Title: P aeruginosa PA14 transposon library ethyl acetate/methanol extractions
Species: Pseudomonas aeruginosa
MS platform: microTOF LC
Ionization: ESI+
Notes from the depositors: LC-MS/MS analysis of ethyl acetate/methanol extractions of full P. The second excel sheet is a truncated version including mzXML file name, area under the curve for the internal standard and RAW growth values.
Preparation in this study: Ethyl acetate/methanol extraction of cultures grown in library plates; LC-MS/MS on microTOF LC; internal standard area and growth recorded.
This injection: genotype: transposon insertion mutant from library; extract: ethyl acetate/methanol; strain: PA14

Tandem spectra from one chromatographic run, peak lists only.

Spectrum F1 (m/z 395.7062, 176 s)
strong (>30%): 120.0791 136.0758 155.0771 217.1371 229.1518 233.1285 245.1290 261.1220
medium (5-30%): 70.0624 91.0528 110.0598 119.0491 146.1036 272.1495

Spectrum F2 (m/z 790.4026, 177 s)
strong (>30%): 229.1548 383.2278
medium (5-30%): 155.0836 217.1311 233.1274 245.1268 261.1226 286.1794 384.2335 390.1808 408.1949 477.2533 530.2931 562.2592

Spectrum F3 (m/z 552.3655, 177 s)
strong (>30%): 183.1469 211.1442 229.1550
medium (5-30%): 86.0907 184.1523 212.1466 230.1556 324.2271 342.2447 439.2901

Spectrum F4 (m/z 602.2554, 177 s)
strong (>30%): 217.1343 245.1334 263.1389
medium (5-30%): 116.0642 196.1039 217.0305 230.1246 246.1257 254.1298 257.0966 340.1320 341.1313 415.1787 489.1911

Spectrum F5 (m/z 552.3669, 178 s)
strong (>30%): 183.1494 211.1433 229.1552
medium (5-30%): 70.0631 86.0935 184.1519 212.1491 230.1590 324.2216 342.2433
weak (<5%): 126.0557

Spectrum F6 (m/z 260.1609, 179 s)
strong (>30%): 175.0605 260.1631
medium (5-30%): 133.0563 159.0661 160.0748 162.0567 172.0827 185.0872 188.1373 212.1096 214.2222 236.9426 242.1614 243.0350

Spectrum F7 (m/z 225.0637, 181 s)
strong (>30%): 179.0597
medium (5-30%): 152.0506 153.0425 171.0553 180.0660 197.0751 207.0540 208.0502
weak (<5%): 170.0597 196.0857

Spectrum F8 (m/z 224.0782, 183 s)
strong (>30%): 179.0601 207.0554
medium (5-30%): 152.0503 153.0441 180.0608 181.0702 197.0681 208.0574 224.0816
weak (<5%): 171.0490 178.0276 196.0856

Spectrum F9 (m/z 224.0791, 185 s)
strong (>30%): 179.0591 207.0554
medium (5-30%): 152.0491 180.0620 197.0692
weak (<5%): 170.0609 171.0541 208.0598

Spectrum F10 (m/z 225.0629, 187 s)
strong (>30%): 179.0612 207.0552
medium (5-30%): 152.0475 153.0396 178.0323 180.0617 197.0745 198.0637 208.0599 212.0637
weak (<5%): 183.0691

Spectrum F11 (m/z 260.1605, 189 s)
strong (>30%): 159.0660 175.0617 260.1632
medium (5-30%): 140.0427 146.0497 147.0683 160.0726 162.0541 168.0760 176.0690 186.0886 198.0918 242.1520 243.1544

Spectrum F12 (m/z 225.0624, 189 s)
strong (>30%): 179.0596
medium (5-30%): 120.0433 152.0480 178.0314 180.0603 207.0512 225.0646
weak (<5%): 150.0390 159.0687

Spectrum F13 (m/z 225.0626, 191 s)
strong (>30%): 179.0597 207.0560
medium (5-30%): 152.0492 159.0663 171.0639 172.0574 178.0384 180.0658 197.0696
weak (<5%): 142.0789 181.0707

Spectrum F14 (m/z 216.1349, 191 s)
strong (>30%): 159.0673 216.1381
medium (5-30%): 158.0584 160.0730 172.0760
weak (<5%): 130.0620 164.0510 185.0875 214.1198

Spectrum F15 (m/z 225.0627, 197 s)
strong (>30%): 179.0605 207.0551
medium (5-30%): 129.0409 152.0485 153.0445 159.0676 171.0533 180.0623 181.0717 197.0688 208.0540 209.0573 225.0663

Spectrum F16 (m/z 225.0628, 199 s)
strong (>30%): 179.0602 207.0546
medium (5-30%): 152.0468 159.0677 180.0645 197.0712 208.0514

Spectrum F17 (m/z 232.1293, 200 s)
strong (>30%): 159.0678 172.0763 186.0902
medium (5-30%): 130.0641 144.0430 147.0605 158.0606 160.0750 161.0685 162.0533 173.0790 175.0611 230.1546
weak (<5%): 174.0532

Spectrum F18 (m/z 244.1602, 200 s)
strong (>30%): 159.0626 172.0743 175.0608
medium (5-30%): 116.0436 146.0573 154.0679 160.0709 161.0766 179.0564 184.0724 186.0340 200.0150 210.0910 215.1284

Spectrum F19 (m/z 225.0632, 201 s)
strong (>30%): 179.0601 207.0560
medium (5-30%): 180.0618 197.0720 225.0640
weak (<5%): 152.0482 153.0442 208.0585

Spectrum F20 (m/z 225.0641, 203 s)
strong (>30%): 179.0601 207.0554
medium (5-30%): 152.0488 180.0629 225.0653
weak (<5%): 197.0714 208.0576

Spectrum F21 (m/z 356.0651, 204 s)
strong (>30%): 179.0573 207.0535 225.0658 237.0332 253.0385 255.0453 273.0557
medium (5-30%): 130.0442 197.0653 219.0229 244.0494 263.0112 278.1648 299.0278

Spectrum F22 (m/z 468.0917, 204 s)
strong (>30%): 247.0465
medium (5-30%): 158.0728 175.1139 179.0581 207.0533 244.0494 244.1674 253.0481 262.0444 265.0603 273.0541
weak (<5%): 248.0588 255.0425 299.0278

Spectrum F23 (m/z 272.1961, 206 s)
strong (>30%): 159.0690 172.0787 184.0741 270.1845
medium (5-30%): 130.0587 160.0708 168.0806 173.0786 175.0717 185.0826 186.0912 199.1051 234.9646 243.1243

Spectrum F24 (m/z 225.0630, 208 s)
strong (>30%): 179.0602
medium (5-30%): 152.0495 171.0636 180.0635 181.0672 184.0740 197.0705 207.0552 208.0485 212.0539

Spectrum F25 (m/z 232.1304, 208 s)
strong (>30%): 175.0621 230.1556 232.1313
medium (5-30%): 146.0570 147.0645 159.0702 160.0667 172.0716 176.0657
weak (<5%): 148.0668

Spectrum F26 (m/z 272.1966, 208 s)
strong (>30%): 159.0675 172.0777 184.0771 270.1853
medium (5-30%): 160.0747 168.0779 173.0763 175.0635 179.0582 185.0830 186.0828 198.0812 207.0529 226.0927

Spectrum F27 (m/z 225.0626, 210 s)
strong (>30%): 179.0585 180.0630 207.0577 225.0587
medium (5-30%): 113.9587 120.0741 130.0410 152.0496 153.0472 170.0649 181.0770 197.0729 208.0537 212.0596

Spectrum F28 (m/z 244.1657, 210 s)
strong (>30%): 159.0664 244.1686
medium (5-30%): 146.0572 158.0620 170.0649 172.0721 175.0643 176.0644 184.0759 185.0906 242.1555
weak (<5%): 161.0603 169.0854 198.0904

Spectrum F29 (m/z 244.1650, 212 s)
strong (>30%): 159.0647 172.0775
medium (5-30%): 117.0551 130.0619 173.0790 174.0531 184.0796 185.0831 186.0591 187.0525 198.2160 199.0875 224.0730 242.1545

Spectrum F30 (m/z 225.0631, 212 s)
strong (>30%): 179.0592 180.0675
medium (5-30%): 99.0171 146.0649 152.0491 181.0685 196.0859 197.0785 207.0536 208.0541 212.0579
weak (<5%): 102.9562 175.0890 209.0611
